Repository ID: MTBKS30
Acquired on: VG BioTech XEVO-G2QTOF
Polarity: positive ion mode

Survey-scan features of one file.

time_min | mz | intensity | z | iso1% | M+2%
12.78 | 291.086 | 2.0e3 | - | - | -
12.78 | 354.933 | 1.6e3 | - | - | -
12.78 | 89.507 | 1.4e3 | - | - | -
12.78 | 110.521 | 8.5e2 | - | - | -
12.78 | 110.020 | 4.5e3 | - | - | -
12.78 | 109.522 | 9.0e2 | - | - | -
12.78 | 223.989 | 6.9e3 | 1 | 17 | -
12.78 | 178.991 | 1.3e3 | - | - | -
12.78 | 183.963 | 7.6e2 | - | - | -
12.79 | 182.963 | 4.0e3 | - | - | -
12.79 | 343.922 | 7.9e2 | - | - | -
12.79 | 445.050 | 1.8e3 | 1 | 13 | 35
12.79 | 302.898 | 1.3e3 | 1 | 25 | 44
12.79 | 220.540 | 1.0e3 | - | - | -
12.79 | 200.025 | 7.8e2 | - | - | -
12.79 | 94.045 | 1.3e3 | - | - | -
12.79 | 148.061 | 1.0e3 | - | - | -
12.79 | 220.539 | 1.0e3 | - | - | -
12.79 | 130.050 | 1.2e3 | - | - | -
12.79 | 313.908 | 1.1e3 | - | - | -
12.79 | 137.964 | 8.3e2 | - | - | -
12.79 | 291.891 | 1.7e3 | - | - | -
12.79 | 131.534 | 1.6e3 | - | - | -
12.79 | 91.008 | 8.0e2 | - | - | -
12.80 | 186.982 | 1.3e4 | 1 | 12 | 14
12.80 | 293.886 | 1.1e3 | - | - | -
12.80 | 295.888 | 7.6e2 | - | - | -
12.80 | 184.986 | 3.4e4 | - | - | -
12.80 | 112.018 | 2.0e4 | - | - | -
12.80 | 140.996 | 9.2e3 | - | - | -
12.80 | 156.991 | 2.6e3 | - | - | -
12.80 | 181.989 | 1.4e3 | - | - | -
12.80 | 111.020 | 4.9e4 | - | - | -
12.80 | 141.984 | 5.1e3 | - | - | -
12.80 | 143.959 | 4.4e3 | 1 | 7 | 41
12.80 | 113.017 | 3.5e3 | - | - | -
12.80 | 142.991 | 3.3e3 | 1 | 12 | 19
12.80 | 195.994 | 1.6e3 | - | - | -
12.80 | 154.966 | 8.0e2 | - | - | -
12.80 | 90.506 | 7.9e3 | - | - | -
12.80 | 111.521 | 5.5e3 | - | - | -
12.80 | 91.504 | 3.8e3 | - | - | -
12.80 | 112.519 | 3.2e3 | - | - | -
12.80 | 114.016 | 1.0e3 | - | - | -
12.80 | 115.964 | 1.4e3 | - | - | -
12.81 | 201.976 | 1.7e3 | - | - | -
12.81 | 167.013 | 9.3e2 | - | - | -
12.81 | 203.972 | 7.9e2 | - | - | -
12.81 | 158.986 | 9.9e2 | - | - | -
12.87 | 141.959 | 9.3e2 | 1 | 19 | -
12.88 | 149.988 | 8.5e2 | - | - | -
12.88 | 167.999 | 1.2e3 | - | - | -
12.88 | 126.972 | 1.3e3 | - | - | -
12.88 | 89.507 | 7.9e2 | - | - | -
12.89 | 172.957 | 1.2e3 | 1 | 16 | 73
12.91 | 282.913 | 9.5e2 | - | - | -
12.93 | 256.918 | 9.8e2 | - | - | -
12.93 | 254.917 | 1.2e3 | - | - | -
12.93 | 182.962 | 7.8e2 | - | - | -
12.94 | 282.911 | 1.6e3 | 1 | 27 | -
12.94 | 241.885 | 2.2e3 | - | - | -
12.95 | 165.983 | 1.0e3 | - | - | -
12.97 | 184.986 | 1.2e3 | - | - | -
13.00 | 110.020 | 5.1e3 | - | - | -
13.00 | 110.521 | 8.6e2 | - | - | -
13.01 | 169.966 | 8.5e2 | 2 | 20 | -
13.01 | 154.990 | 2.7e3 | - | - | -
13.03 | 89.507 | 1.7e3 | - | - | -
13.03 | 182.985 | 4.6e3 | - | - | -
13.04 | 241.885 | 8.6e2 | - | - | -
13.04 | 169.977 | 1.5e3 | 1 | 10 | -
13.05 | 202.952 | 9.6e2 | - | - | -
13.09 | 113.964 | 2.4e3 | - | - | -
13.12 | 169.977 | 1.1e3 | - | - | -
13.17 | 128.951 | 1.5e3 | - | - | -
13.17 | 171.993 | 1.3e3 | - | - | -
13.17 | 159.966 | 8.8e2 | 1 | 13 | -
13.18 | 130.967 | 3.0e3 | - | - | -
13.19 | 158.962 | 6.6e3 | - | - | -
13.22 | 169.978 | 9.1e2 | - | - | -
13.29 | 186.957 | 1.8e3 | 1 | 12 | -
13.34 | 159.970 | 8.0e2 | - | - | -
13.39 | 159.967 | 7.8e2 | - | - | -
13.56 | 186.958 | 1.1e3 | - | - | -
13.61 | 186.956 | 1.2e3 | - | - | -
13.77 | 186.956 | 8.4e2 | - | - | -
13.81 | 186.957 | 8.0e2 | - | - | -
13.89 | 118.942 | 2.3e3 | 1 | 6 | -
13.89 | 159.968 | 1.1e3 | - | - | -
13.90 | 182.987 | 9.2e2 | - | - | -
13.98 | 136.953 | 8.6e2 | - | - | -
14.01 | 159.970 | 8.7e2 | - | - | -
14.02 | 146.937 | 7.9e2 | - | - | -
14.05 | 186.956 | 1.0e3 | - | - | -
14.16 | 159.968 | 9.2e2 | - | - | -
14.45 | 186.956 | 1.3e3 | - | - | -
14.66 | 128.950 | 9.5e2 | - | - | -
14.73 | 163.940 | 9.0e2 | - | - | -
